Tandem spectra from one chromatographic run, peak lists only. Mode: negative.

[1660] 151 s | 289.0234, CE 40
# ++++ >60%
202.0790
# ++ 5-25%
203.0833 / 174.9566 / 96.9600 / 227.0482
# + <5%
146.9615 / 158.9787 / 273.8843 / 191.0558

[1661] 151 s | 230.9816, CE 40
# ++++ >60%
202.0789
# ++ 5-25%
132.8679 / 203.0824 / 184.9506
# + <5%
140.9606 / 156.9559 / 202.1031 / 114.9890 / 112.9857 / 68.9963 / 203.8405 / 51.0481

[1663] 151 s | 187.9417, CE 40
# ++++ >60%
141.8682
# +++ 25-60%
159.8788
# ++ 5-25%
61.9884 / 159.8943 / 143.8992
# + <5%
74.8791 / 97.9464 / 102.9433

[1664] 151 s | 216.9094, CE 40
# ++++ >60%
202.0789 / 96.9602
# ++ 5-25%
203.0831 / 124.8913 / 188.8953
# + <5%
51.0546

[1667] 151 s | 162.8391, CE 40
# ++++ >60%
118.9927
# +++ 25-60%
162.8394
# ++ 5-25%
44.9983

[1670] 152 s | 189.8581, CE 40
# ++++ >60%
143.8652
# ++ 5-25%
189.8584 / 161.8760 / 61.9885 / 161.8946 / 145.8993 / 101.9523
# + <5%
145.9411 / 131.1767

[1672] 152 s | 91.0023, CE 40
# ++++ >60%
47.0025 / 44.9982
# ++ 5-25%
65.0144 / 66.0098
# + <5%
76.0660

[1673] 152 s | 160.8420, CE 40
# ++++ >60%
160.8421
# +++ 25-60%
132.9810
# ++ 5-25%
44.9982 / 104.9866 / 88.9916
# + <5%
150.0357 / 88.8909 / 129.9393

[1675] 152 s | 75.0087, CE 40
# ++++ >60%
75.0088
# + <5%
63.0839 / 64.7482 / 55.7868 / 49.7698

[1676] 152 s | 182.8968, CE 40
# ++++ >60%
112.9856
# +++ 25-60%
68.9958
# + <5%
132.9916

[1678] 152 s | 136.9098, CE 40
# ++++ >60%
92.9200
# ++ 5-25%
90.9044 / 93.0343
# + <5%
136.9102 / 44.9982

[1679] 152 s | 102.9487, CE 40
# ++++ >60%
58.9591
# +++ 25-60%
44.9981 / 63.9264 / 102.9486

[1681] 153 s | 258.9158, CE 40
# ++++ >60%
202.0789
# +++ 25-60%
102.9488 / 146.9386
# ++ 5-25%
190.9280 / 203.0837 / 191.0567 / 227.0576 / 58.9590
# + <5%
182.0279

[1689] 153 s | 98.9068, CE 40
# ++++ >60%
98.9069
# + <5%
69.1008

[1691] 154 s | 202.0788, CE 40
# ++++ >60%
202.0789
# + <5%
60.2476 / 171.6846 / 128.7836 / 64.0844 / 117.9100 / 87.5461 / 50.4314

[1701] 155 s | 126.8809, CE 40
# ++++ >60%
126.8811
# ++ 5-25%
115.7055 / 123.9918
# + <5%
120.6055 / 123.2607

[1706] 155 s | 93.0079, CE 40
# ++++ >60%
47.0025 / 44.9982
# ++ 5-25%
65.0147 / 66.0098
# + <5%
60.9181

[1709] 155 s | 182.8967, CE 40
# ++++ >60%
112.9856
# +++ 25-60%
68.9958
# + <5%
132.9918 / 94.9171

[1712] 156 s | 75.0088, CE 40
# ++++ >60%
75.0088
# + <5%
54.5083 / 60.4807 / 71.4949

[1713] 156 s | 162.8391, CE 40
# ++++ >60%
118.9926
# +++ 25-60%
162.8393
# ++ 5-25%
44.9982

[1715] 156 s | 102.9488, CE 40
# ++++ >60%
58.9590
# +++ 25-60%
102.9495
# ++ 5-25%
43.4946 / 71.7444

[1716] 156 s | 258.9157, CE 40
# ++++ >60%
202.0790
# +++ 25-60%
102.9489 / 146.9386
# ++ 5-25%
203.0831 / 191.0565 / 190.9289 / 58.9591
# + <5%
202.1036 / 256.1110

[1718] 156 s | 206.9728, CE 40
# ++++ >60%
202.0788
# +++ 25-60%
162.9829 / 118.9931 / 206.9730
# ++ 5-25%
203.0835 / 75.0034
# + <5%
202.1030 / 195.2025 / 181.0935

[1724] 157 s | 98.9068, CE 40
# ++++ >60%
98.9068
# + <5%
71.0139

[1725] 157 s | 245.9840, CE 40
# ++++ >60%
202.0788 / 61.9884
# ++ 5-25%
203.0831

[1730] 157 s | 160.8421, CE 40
# ++++ >60%
160.8421
# ++ 5-25%
132.9815 / 66.0103

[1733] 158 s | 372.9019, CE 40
# ++++ >60%
202.0790
# +++ 25-60%
174.9560 / 146.9613 / 304.9140
# ++ 5-25%
203.0817
# + <5%
227.0481 / 202.1033 / 158.9781

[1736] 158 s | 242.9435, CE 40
# ++++ >60%
202.0789
# +++ 25-60%
146.9613 / 174.9562
# ++ 5-25%
118.9664 / 203.0820 / 227.0468 / 152.9050
# + <5%
202.1033

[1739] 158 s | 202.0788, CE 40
# ++++ >60%
202.0789
# + <5%
67.4225 / 141.7172 / 59.2314 / 45.5855 / 104.4043 / 46.1537 / 56.7322

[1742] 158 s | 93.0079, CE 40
# ++++ >60%
47.0025 / 44.9982
# ++ 5-25%
66.0099 / 65.0148
# + <5%
46.0017

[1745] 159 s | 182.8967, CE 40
# ++++ >60%
112.9856 / 68.9958
# + <5%
132.9917

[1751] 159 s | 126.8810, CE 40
# ++++ >60%
126.8811
# + <5%
111.0588

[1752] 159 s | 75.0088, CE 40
# ++++ >60%
75.0088
# + <5%
44.2733 / 60.5621 / 42.2838

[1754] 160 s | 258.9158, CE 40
# ++++ >60%
202.0787
# +++ 25-60%
102.9486 / 146.9387
# ++ 5-25%
190.9286 / 203.0819 / 191.0559
# + <5%
58.9590 / 177.0711 / 201.1300

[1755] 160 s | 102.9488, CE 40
# ++++ >60%
58.9591
# +++ 25-60%
87.8726 / 67.8872

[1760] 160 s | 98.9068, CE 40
# ++++ >60%
98.9068
# + <5%
59.7703

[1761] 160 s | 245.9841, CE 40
# ++++ >60%
61.9884 / 202.0788
# ++ 5-25%
203.0822

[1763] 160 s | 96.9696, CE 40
# ++++ >60%
78.9591 / 96.9697
# + <5%
76.7396 / 46.3670 / 60.3847 / 73.4303 / 40.2505

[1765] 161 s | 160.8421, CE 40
# ++++ >60%
160.8422
# ++ 5-25%
132.9812 / 44.9983 / 104.9863 / 71.0263 / 77.0436 / 63.9732

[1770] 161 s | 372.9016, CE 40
# ++++ >60%
202.0790 / 174.9560
# +++ 25-60%
146.9613 / 304.9142
# ++ 5-25%
203.0825 / 227.0644
# + <5%
227.0395 / 103.8998 / 216.9987 / 180.9392 / 171.0575 / 344.2307

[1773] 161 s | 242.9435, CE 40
# ++++ >60%
202.0789 / 174.9563 / 146.9612
# ++ 5-25%
203.0827 / 118.9663 / 152.9046
# + <5%
107.8838 / 68.0266

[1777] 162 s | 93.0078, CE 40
# ++++ >60%
47.0025 / 44.9982
# ++ 5-25%
65.0146 / 66.0098

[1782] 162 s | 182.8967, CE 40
# ++++ >60%
112.9856
# +++ 25-60%
68.9958
# + <5%
132.9918

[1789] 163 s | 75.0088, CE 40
# ++++ >60%
75.0088
# ++ 5-25%
63.5598
# + <5%
56.1633 / 43.1242 / 62.6212

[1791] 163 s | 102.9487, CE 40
# ++++ >60%
58.9591
# ++ 5-25%
43.1678 / 64.6320

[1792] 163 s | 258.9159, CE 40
# ++++ >60%
202.0789
# +++ 25-60%
102.9487 / 146.9387
# ++ 5-25%
190.9286 / 203.0824 / 58.9591 / 212.9451 / 112.9858
# + <5%
191.0569 / 174.9115 / 90.0785 / 174.9558 / 178.9928

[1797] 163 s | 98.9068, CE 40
# ++++ >60%
98.9069
# + <5%
42.5917 / 91.6141

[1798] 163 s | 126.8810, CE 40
# ++++ >60%
126.8811
# + <5%
60.0465

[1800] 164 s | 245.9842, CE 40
# ++++ >60%
61.9884 / 202.0788
# ++ 5-25%
203.0831
# + <5%
227.0681 / 70.9913 / 227.0430 / 130.1352

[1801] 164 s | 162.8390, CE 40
# ++++ >60%
118.9927
# +++ 25-60%
162.8394
# ++ 5-25%
44.9982

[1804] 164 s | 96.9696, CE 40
# ++++ >60%
78.9591 / 96.9698
# + <5%
49.0507

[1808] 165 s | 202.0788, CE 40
# ++++ >60%
202.0789
# + <5%
79.8300 / 63.6104 / 120.1782 / 47.6527 / 65.7905

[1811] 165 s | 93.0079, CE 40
# ++++ >60%
47.0025 / 44.9982
# ++ 5-25%
65.0146 / 66.0097

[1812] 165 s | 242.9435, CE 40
# ++++ >60%
202.0789
# +++ 25-60%
146.9613 / 174.9561
# ++ 5-25%
203.0816 / 118.9663 / 152.9049
# + <5%
113.9563 / 202.0424 / 110.0570

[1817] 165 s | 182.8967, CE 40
# ++++ >60%
112.9856 / 68.9958
# + <5%
132.9917

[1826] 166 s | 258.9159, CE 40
# ++++ >60%
202.0790
# +++ 25-60%
102.9489 / 146.9387
# ++ 5-25%
203.0832 / 190.9285 / 212.9483 / 58.9590 / 230.9565 / 227.0532 / 191.0568 / 202.1032 / 184.9511

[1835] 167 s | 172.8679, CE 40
# ++++ >60%
128.8781
# + <5%
172.8680

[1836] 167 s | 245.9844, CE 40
# ++++ >60%
202.0788 / 61.9884
# ++ 5-25%
203.0821
# + <5%
104.0908

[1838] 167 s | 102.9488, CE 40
# ++++ >60%
58.9591
# +++ 25-60%
102.9487 / 70.0198

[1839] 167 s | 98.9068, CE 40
# ++++ >60%
98.9069
# + <5%
66.2763 / 87.8609 / 48.5404 / 55.2119

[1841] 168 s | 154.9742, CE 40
# ++++ >60%
110.9845
# +++ 25-60%
154.9742 / 66.9945
# + <5%
44.8791 / 43.1514

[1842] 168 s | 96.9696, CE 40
# ++++ >60%
78.9591 / 96.9698
# + <5%
48.1091 / 67.1902

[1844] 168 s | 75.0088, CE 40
# ++++ >60%
75.0087
# ++ 5-25%
52.9971
# + <5%
53.5723 / 59.6460 / 54.4879 / 52.2479

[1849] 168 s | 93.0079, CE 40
# ++++ >60%
47.0025 / 44.9982
# ++ 5-25%
66.0100 / 65.0146

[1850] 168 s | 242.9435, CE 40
# ++++ >60%
202.0790
# +++ 25-60%
174.9564 / 146.9613
# ++ 5-25%
203.0819 / 118.9660 / 152.9052

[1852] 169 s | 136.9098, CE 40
# ++++ >60%
92.9200
# ++ 5-25%
90.9045 / 136.9100 / 93.0348
# + <5%
92.9938

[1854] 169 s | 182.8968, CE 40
# ++++ >60%
112.9856
# +++ 25-60%
68.9958
# + <5%
132.9918

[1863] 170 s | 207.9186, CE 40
# ++++ >60%
202.0788
# +++ 25-60%
61.9884
# ++ 5-25%
163.9287 / 203.0825 / 163.9864 / 119.9394
# + <5%
87.9255 / 202.1032 / 118.9932 / 103.9204

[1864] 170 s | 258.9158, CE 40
# ++++ >60%
202.0788
# +++ 25-60%
102.9489 / 146.9386
# ++ 5-25%
203.0822 / 212.9457 / 190.9290 / 184.9514 / 58.9590 / 191.0568 / 140.9615 / 168.9568
# + <5%
230.9569 / 202.1033

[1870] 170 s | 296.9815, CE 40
# ++++ >60%
202.0789
# +++ 25-60%
112.9856
# ++ 5-25%
68.9957 / 203.0833

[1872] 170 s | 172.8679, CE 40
# ++++ >60%
128.8781
# ++ 5-25%
172.8672
# + <5%
124.4469 / 49.4939 / 140.9532

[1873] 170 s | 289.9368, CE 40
# ++++ >60%
202.0789
# ++ 5-25%
199.9417 / 155.9513 / 203.0831 / 145.9673
# + <5%
129.9724 / 127.9569 / 127.9204

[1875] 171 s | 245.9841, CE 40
# ++++ >60%
202.0789 / 61.9884
# ++ 5-25%
203.0826
# + <5%
185.0333

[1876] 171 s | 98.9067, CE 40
# ++++ >60%
98.9068
# + <5%
66.2964 / 41.4756 / 77.4254 / 62.5519 / 65.2885 / 43.0666 / 59.3783 / 51.1648

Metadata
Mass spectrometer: Thermo Orbitrap Exploris 240
This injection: run type: pooled QC; material: Plant; tissue factor: Pooled Sample; treatment factor: No Treatment; chromatography: HILIC; Acquity BEH (50 mm length × 2.1 mm i.d. 1.7 µm particle size)
Title: Untargeted analysis of Gastrolobium bilobum
